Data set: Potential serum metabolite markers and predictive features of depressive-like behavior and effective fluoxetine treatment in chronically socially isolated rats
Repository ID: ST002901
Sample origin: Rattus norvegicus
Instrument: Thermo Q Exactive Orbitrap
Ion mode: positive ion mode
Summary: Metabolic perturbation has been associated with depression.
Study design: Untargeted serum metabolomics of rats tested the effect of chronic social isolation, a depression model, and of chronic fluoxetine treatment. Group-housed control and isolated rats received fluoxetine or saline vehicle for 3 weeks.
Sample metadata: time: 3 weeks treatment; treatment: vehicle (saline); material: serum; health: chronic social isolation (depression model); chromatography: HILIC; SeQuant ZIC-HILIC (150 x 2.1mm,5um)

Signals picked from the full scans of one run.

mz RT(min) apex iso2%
162.055 2.91 2.0e6 -
166.041 3.02 4.1e7 -
166.065 3.02 1.7e7 -
168.038 3.02 1.3e7 -
163.061 3.02 6.1e6 7
164.054 3.02 4.1e6 -
317.061 3.02 2.1e6 -
179.062 3.13 2.5e7 31
238.089 3.13 1.1e7 33
238.083 3.13 4.0e6 -
238.099 3.18 1.6e9 32
207.057 3.18 6.0e7 31
125.015 3.18 5.9e7 31
220.088 3.18 2.2e7 31
168.038 3.18 1.5e7 -
239.097 3.18 7.8e6 -
167.045 3.18 4.6e6 36
163.030 3.18 4.6e6 30
189.046 3.18 4.1e6 30
152.026 3.18 3.9e6 34
165.010 3.18 3.3e6 33
241.093 3.18 2.7e6 -
165.046 3.18 2.5e6 -
128.062 3.18 2.4e6 -
151.030 3.18 2.2e6 -
83.060 3.34 8.5e7 -
102.066 3.40 1.2e7 -
240.079 3.40 1.0e7 33
298.346 3.45 5.4e6 -
61.038 3.45 2.7e6 -
121.072 3.50 1.6e7 -
62.043 3.50 8.0e6 -
62.037 3.50 6.0e6 -
61.041 3.50 4.1e6 -
100.075 3.50 2.3e6 -
61.040 3.56 5.7e8 -
102.066 3.56 1.1e8 -
224.083 3.61 2.6e8 32
61.040 3.61 2.4e8 1
207.057 3.61 7.0e7 31
